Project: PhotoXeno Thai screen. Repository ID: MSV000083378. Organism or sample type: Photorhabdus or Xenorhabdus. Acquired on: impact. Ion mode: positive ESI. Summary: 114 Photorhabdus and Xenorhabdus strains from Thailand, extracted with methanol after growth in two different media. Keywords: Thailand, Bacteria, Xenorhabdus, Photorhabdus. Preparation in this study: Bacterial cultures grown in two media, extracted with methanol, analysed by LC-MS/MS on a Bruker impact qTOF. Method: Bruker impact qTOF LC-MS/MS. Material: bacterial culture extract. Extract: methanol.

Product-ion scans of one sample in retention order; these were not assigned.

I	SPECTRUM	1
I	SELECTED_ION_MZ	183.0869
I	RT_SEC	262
MZ,int
115.053,1000
142.064,181
116.056,133
168.068,130
171.092,83
136.112,72
120.079,60
121.088,60
108.079,58
167.062,50
181.075,47
118.064,41
154.065,39
169.072,39

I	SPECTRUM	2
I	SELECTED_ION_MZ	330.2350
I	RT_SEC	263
MZ,int
130.086,1000
147.112,716
249.102,706
156.138,553
221.071,333
223.086,275
223.123,261
221.107,211
195.092,198
266.129,170
250.106,165
247.087,148
184.133,121
208.063,109

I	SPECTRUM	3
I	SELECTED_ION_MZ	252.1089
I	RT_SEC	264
MZ,int
137.106,1000
237.102,710
208.132,488
209.106,439
181.075,315
236.083,282
149.107,257
124.074,250
130.064,244
120.079,242
238.105,232
118.064,230
190.121,223
110.070,217

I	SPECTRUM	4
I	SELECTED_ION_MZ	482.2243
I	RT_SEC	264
MZ,int
155.081,1000
482.228,521
183.149,506
337.223,499
307.180,497
365.219,313
252.134,243
127.086,228
240.170,172
116.070,140
211.144,134
480.282,129
366.221,86
268.166,84

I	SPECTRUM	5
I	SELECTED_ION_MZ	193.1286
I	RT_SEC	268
MZ,int
164.107,1000
150.091,368
165.109,157
146.059,143
176.107,143
128.049,136
120.079,130
156.044,128
136.112,112
122.058,90
148.111,88
163.122,80
136.075,79
106.065,76

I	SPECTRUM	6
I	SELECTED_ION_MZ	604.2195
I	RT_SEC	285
MZ,int
213.123,1000
296.197,615
197.128,567
229.097,469
395.265,333
169.133,246
184.076,209
214.126,102
367.270,95
116.070,85
297.200,79
396.269,63
259.093,53
198.132,52

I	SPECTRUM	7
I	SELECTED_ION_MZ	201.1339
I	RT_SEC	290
MZ,int
171.091,1000
118.064,434
172.098,360
154.122,145
145.075,142
115.053,109
151.085,100
155.061,85
117.056,81
154.065,70
173.105,68
98.057,68
112.075,66
130.067,65

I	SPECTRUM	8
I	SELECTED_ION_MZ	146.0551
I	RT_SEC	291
MZ,int
118.064,1000
117.056,839
119.067,116
116.048,59

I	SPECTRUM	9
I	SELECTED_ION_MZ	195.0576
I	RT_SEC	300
MZ,int
191.155,1000
108.079,867
98.059,858
147.090,817
100.075,729
154.071,679
128.060,654
149.106,633
115.054,629
164.107,604
118.064,583
150.113,550
154.122,546
151.122,508

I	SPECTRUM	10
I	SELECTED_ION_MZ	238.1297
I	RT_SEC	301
MZ,int
238.133,1000
196.087,142
197.094,123
191.154,115
130.065,110
142.065,102
157.075,77
163.122,38
169.077,38
209.096,34
156.067,32
143.062,29
210.102,27
155.060,25

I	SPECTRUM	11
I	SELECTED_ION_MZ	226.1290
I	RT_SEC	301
MZ,int
115.054,1000
130.065,916
172.112,908
156.081,696
226.132,596
182.084,546
128.060,438
157.079,431
171.092,423
210.104,381
128.049,362
181.096,346
118.064,323
108.080,296

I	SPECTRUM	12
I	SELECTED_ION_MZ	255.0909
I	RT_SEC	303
MZ,int
138.055,1000
110.059,372
152.106,110
251.212,103
194.118,91
139.058,86
143.062,53
169.075,44
144.046,44
152.070,43
182.092,43
166.123,43
165.102,40
168.081,38

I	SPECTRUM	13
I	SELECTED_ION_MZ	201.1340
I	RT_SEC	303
MZ,int
158.084,1000
118.064,391
157.076,129
159.088,114
117.057,82
130.065,62
119.068,42
104.049,41
145.075,32
171.091,27
103.053,22

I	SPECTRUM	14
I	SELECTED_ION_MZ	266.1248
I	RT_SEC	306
MZ,int
130.066,1000
205.133,361
189.102,357
176.131,300
118.065,260
219.186,219
144.080,196
206.085,168
131.067,153
163.087,149
144.043,132
145.077,130
120.080,122
120.044,120

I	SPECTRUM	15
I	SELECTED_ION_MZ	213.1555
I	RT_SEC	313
MZ,int
144.044,1000
179.076,472
116.049,268
151.045,214
146.096,205
147.103,153
140.105,138
134.096,131
120.080,119
198.090,106
98.059,105
187.087,104
166.069,102
170.094,95

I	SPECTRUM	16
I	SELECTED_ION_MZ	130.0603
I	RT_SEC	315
MZ,int
130.064,1000
103.053,683
95.047,163
105.046,131
104.049,122
105.034,99
112.022,80
115.053,80
102.046,70
118.057,61
126.968,58
101.038,54
102.061,54
116.052,51

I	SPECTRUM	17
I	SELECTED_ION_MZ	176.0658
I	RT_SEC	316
MZ,int
130.064,1000
103.053,256
131.068,112
117.056,37
128.049,28
105.044,24
104.055,21

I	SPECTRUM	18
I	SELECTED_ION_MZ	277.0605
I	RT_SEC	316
MZ,int
220.088,1000
192.093,980
132.011,837
191.085,600
203.085,261
117.056,223
118.064,203
249.070,198
130.064,193
120.080,174
202.078,164
104.015,160
204.094,145
162.037,133

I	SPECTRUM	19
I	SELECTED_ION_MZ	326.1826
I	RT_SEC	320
MZ,int
326.186,1000
199.123,403
116.016,102
116.070,96
171.091,94
279.081,68
200.126,55
237.139,52
197.107,50
198.113,49
176.054,48
182.097,47
162.023,46
280.181,44

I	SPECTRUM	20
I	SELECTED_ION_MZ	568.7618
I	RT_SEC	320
MZ,int
186.124,1000
214.119,549
201.123,336
413.222,336
284.124,329
397.208,275
213.124,188
243.134,187
356.218,185
312.155,182
455.285,180
299.100,178
116.069,164
413.723,160

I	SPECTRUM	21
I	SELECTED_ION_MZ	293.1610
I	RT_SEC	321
MZ,int
130.065,1000
278.093,640
132.043,357
120.079,291
247.123,290
158.061,270
228.102,260
144.044,241
293.165,231
146.059,193
231.149,176
117.056,162
116.070,150
103.053,149

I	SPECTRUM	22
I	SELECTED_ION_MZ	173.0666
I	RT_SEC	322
MZ,int
118.065,1000
130.065,795
131.062,328
128.048,325
145.076,204
132.044,175
103.053,123
104.051,122
160.019,118
117.057,94
115.052,85
156.045,77
146.061,71
134.097,56

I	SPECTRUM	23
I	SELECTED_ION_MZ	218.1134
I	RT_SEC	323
MZ,int
120.080,1000
105.032,748
103.053,247
128.061,207
199.076,125
129.068,123
153.069,123
191.086,108
115.053,107
121.084,102
171.081,98
106.037,82
155.084,79
110.059,74

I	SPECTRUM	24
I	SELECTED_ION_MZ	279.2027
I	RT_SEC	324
MZ,int
220.088,1000
192.093,973
191.085,523
203.085,293
233.164,184
202.077,184
221.091,155
205.100,152
204.092,116
193.097,102
144.044,101
115.053,101
235.113,89
144.066,89

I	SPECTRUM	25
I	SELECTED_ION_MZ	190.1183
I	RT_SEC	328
MZ,int
163.087,1000
121.087,327
150.127,324
118.065,305
164.092,300
131.071,292
174.039,253
117.056,232
120.082,221
178.124,210
107.010,199
164.105,196
150.093,193
108.079,188

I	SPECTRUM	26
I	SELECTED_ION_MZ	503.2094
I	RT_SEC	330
MZ,int
229.097,1000
184.076,483
230.100,121
183.092,114
130.065,88
185.078,55
503.212,47
188.070,45
116.070,43
283.144,38
328.166,36
257.092,33
159.092,30
199.107,27

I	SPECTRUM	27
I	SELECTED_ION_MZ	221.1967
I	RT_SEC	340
MZ,int
191.086,1000
191.154,476
192.091,367
149.107,346
192.159,266
165.069,246
177.139,242
154.063,191
130.065,189
165.139,182
195.146,182
118.066,178
162.055,175
209.108,175

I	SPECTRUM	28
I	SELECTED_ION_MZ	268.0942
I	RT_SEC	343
MZ,int
120.080,1000
248.164,924
210.127,603
163.087,538
144.080,395
251.118,341
135.091,333
118.063,327
156.069,313
228.137,313
191.118,311
242.157,308
103.053,303
230.154,284

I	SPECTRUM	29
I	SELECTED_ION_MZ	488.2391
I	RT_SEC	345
MZ,int
213.123,1000
116.070,542
176.053,130
120.079,115
214.126,106
244.133,102
134.070,78
251.121,78
206.098,70
144.044,59
104.051,58
110.071,53
247.121,44
247.156,43

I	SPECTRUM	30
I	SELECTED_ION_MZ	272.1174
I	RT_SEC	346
MZ,int
272.121,1000
155.063,536
156.068,436
189.048,237
128.052,157
145.075,127
162.038,126
118.064,88
130.065,61
157.072,55
144.043,47
129.056,34
117.056,25
190.053,23

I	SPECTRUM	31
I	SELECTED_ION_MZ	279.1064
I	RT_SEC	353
MZ,int
192.093,1000
220.088,882
191.085,542
203.085,281
202.077,156
205.101,144
239.119,132
204.092,104
221.092,103
193.097,99
276.112,90
115.053,90
235.112,82
219.080,82

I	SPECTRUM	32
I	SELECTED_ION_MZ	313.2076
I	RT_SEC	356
MZ,int
223.217,1000
120.080,702
144.044,700
313.211,469
184.134,249
166.085,186
224.220,173
130.065,158
138.114,144
196.133,107
295.106,89
103.054,89
295.181,85
156.081,85

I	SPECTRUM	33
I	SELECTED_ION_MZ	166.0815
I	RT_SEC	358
MZ,int
120.080,1000
103.053,846
105.043,121
121.083,96
106.063,79
135.090,79
104.055,59
142.069,58
108.080,52
119.046,42
109.055,40
123.008,37
163.083,37
96.996,34

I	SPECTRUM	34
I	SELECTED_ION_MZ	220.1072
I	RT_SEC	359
MZ,int
191.085,1000
192.090,789
177.137,431
134.955,427
178.147,365
120.080,354
130.064,342
190.076,331
218.192,308
103.054,300
132.043,296
115.054,281
128.049,273
118.064,235

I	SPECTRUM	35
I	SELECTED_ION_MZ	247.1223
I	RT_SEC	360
MZ,int
120.080,1000
230.117,135
161.107,117
103.053,88
184.112,69
129.070,59
117.069,53
167.085,52
202.119,49
144.043,47
212.105,44
121.084,43
204.162,42
189.138,42

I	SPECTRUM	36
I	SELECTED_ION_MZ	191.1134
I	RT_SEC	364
MZ,int
163.087,1000
191.117,285
135.091,162
164.090,118
108.080,96
107.059,74
118.064,70
151.086,43
178.122,40
106.064,34
163.121,30
120.067,30
131.070,27
150.089,24

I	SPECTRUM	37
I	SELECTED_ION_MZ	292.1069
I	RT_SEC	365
MZ,int
144.044,1000
116.048,135
145.047,127
100.021,89
146.027,50

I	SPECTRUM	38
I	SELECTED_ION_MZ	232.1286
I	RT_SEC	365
MZ,int
120.080,1000
190.134,334
191.142,330
103.053,193
176.120,113
192.147,109
121.082,59
164.129,57
144.043,51
118.085,48
104.054,46
202.080,42
117.057,39
190.033,38

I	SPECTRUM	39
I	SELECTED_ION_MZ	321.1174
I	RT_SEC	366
MZ,int
205.133,1000
160.051,881
224.127,551
205.072,412
144.043,349
273.136,336
318.113,291
144.083,288
319.114,265
279.208,261
319.193,261
223.145,241
140.069,237
116.072,204

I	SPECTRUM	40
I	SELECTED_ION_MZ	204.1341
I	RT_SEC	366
MZ,int
144.044,1000
116.049,395
145.047,106
117.054,43
160.021,34
176.053,33
103.053,31
129.057,27
123.092,27
120.080,24
155.060,21
161.030,20

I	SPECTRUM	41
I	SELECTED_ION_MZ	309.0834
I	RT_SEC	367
MZ,int
295.108,1000
156.080,656
263.115,398
130.065,339
263.153,307
199.123,295
105.034,272
129.071,258
263.083,232
194.096,231
188.071,218
144.044,216
168.081,194
239.116,192

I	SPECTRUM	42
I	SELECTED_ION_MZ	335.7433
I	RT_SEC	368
MZ,int
171.149,1000
260.197,873
147.112,797
185.165,624
213.159,594
199.144,423
129.101,365
130.086,359
261.199,130
332.241,111
242.186,109
172.153,108
312.228,99
333.252,87

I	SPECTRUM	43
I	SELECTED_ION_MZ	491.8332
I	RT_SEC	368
MZ,int
491.838,1000
185.128,468
284.196,203
388.255,178
275.171,139
256.202,132
383.265,100
487.324,97
213.123,83
257.161,76
258.145,76
213.160,73
147.112,70
131.117,69

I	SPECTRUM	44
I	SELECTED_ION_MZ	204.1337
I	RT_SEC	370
MZ,int
144.043,1000
128.048,341
116.050,332
130.065,318
160.024,252
117.056,238
103.054,217
176.051,208
179.081,196
131.047,185
148.021,182
202.076,164
161.029,154
127.052,140

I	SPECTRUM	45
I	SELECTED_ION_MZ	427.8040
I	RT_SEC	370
MZ,int
298.077,1000
216.105,382
116.070,375
172.116,194
299.079,162
213.124,133
297.069,122
120.080,117
254.087,114
147.111,106
173.032,91
176.054,82
144.045,78
185.129,78

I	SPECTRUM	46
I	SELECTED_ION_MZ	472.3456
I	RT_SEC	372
MZ,int
388.202,1000
343.181,860
259.122,335
176.054,186
116.070,180
258.113,173
120.080,164
191.118,137
327.146,130
285.102,115
389.208,109
344.184,103
130.085,103
213.125,99

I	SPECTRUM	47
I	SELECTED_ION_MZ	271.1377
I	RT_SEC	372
MZ,int
191.118,1000
163.087,764
256.097,635
228.102,606
212.107,252
156.080,204
184.113,203
229.107,175
129.068,169
105.033,144
115.054,130
192.121,128
143.061,125
130.064,117

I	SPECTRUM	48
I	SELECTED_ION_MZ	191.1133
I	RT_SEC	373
MZ,int
163.087,1000
164.090,119
135.091,105
118.065,57
108.080,52
107.060,50
106.064,41
117.057,23
163.122,21

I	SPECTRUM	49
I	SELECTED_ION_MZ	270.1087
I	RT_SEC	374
MZ,int
191.118,1000
163.086,588
256.096,380
112.075,312
228.101,291
256.067,284
128.071,206
200.040,174
192.121,163
156.081,110
255.185,110
212.108,105
140.071,103
201.045,102

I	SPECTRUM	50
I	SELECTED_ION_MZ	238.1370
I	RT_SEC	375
MZ,int
150.090,1000
117.055,769
118.066,731
120.081,648
149.083,523
105.069,491
234.198,468
190.032,458
128.050,431
235.217,389
162.974,384
190.109,347
122.084,338
108.080,319

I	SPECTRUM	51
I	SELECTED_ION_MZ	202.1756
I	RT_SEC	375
MZ,int
142.158,1000
130.063,664
155.060,366
103.053,330
128.049,323
129.054,220
143.075,205
161.032,205
117.057,196
189.071,190
128.064,170
105.068,162
160.023,162
120.080,159

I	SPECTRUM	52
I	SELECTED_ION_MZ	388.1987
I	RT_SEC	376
MZ,int
385.178,1000
386.182,203
255.113,133
144.043,110
149.024,96
184.076,84
136.973,79
210.119,78
146.096,76
130.064,66
116.070,64
174.127,55
132.079,47
211.122,43

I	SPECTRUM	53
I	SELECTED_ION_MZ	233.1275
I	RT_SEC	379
MZ,int
163.123,1000
206.177,401
205.170,319
192.161,303
144.044,196
179.153,158
152.143,115
164.126,103
149.106,85
191.154,75
96.080,74
136.099,70
203.086,70
165.137,66

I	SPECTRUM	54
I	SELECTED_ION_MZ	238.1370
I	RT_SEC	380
MZ,int
235.217,1000
163.124,560
205.169,234
236.221,186
192.163,162
206.176,137
118.064,91
179.157,86
164.125,79
193.167,79
96.081,68
162.115,56
190.029,51
135.090,47

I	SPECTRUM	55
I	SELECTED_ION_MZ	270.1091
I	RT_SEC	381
MZ,int
100.075,1000
174.055,475
112.075,245
176.131,178
130.064,148
120.043,124
160.022,121
159.054,110
227.117,98
177.135,85
175.123,80
149.110,74
144.047,71
143.058,70

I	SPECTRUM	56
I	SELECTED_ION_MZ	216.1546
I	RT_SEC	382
MZ,int
132.101,1000
191.083,175
167.059,164
143.060,101
133.105,95
134.954,85
190.077,67
130.064,66
192.091,65
143.074,62
165.069,62
140.049,61
116.048,55
189.071,54

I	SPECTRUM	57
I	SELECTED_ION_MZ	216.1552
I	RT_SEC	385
MZ,int
132.102,1000
191.085,573
167.061,180
115.053,158
202.031,138
134.018,122
156.138,116
140.049,105
192.094,102
133.104,92
134.955,92
146.059,78
118.064,75
128.063,75

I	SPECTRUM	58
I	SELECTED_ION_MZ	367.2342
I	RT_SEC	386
MZ,int
367.239,1000
195.091,621
353.149,555
144.044,475
168.081,315
365.225,249
325.156,219
261.161,213
116.070,171
120.080,171
279.148,155
118.064,150
365.187,139
192.162,135

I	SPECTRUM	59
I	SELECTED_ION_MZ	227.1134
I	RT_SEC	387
MZ,int
194.117,1000
181.098,480
105.034,461
182.096,446
137.081,427
165.078,427
172.112,412
125.070,382
115.053,368
195.119,363
138.127,353
202.077,338
129.069,284
227.117,274

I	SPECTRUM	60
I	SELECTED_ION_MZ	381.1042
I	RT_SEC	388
MZ,int
235.075,1000
105.032,739
234.091,641
341.176,488
130.085,212
144.044,192
236.106,184
236.079,124
363.171,113
145.075,105
224.119,84
363.099,83
104.048,80
301.171,76
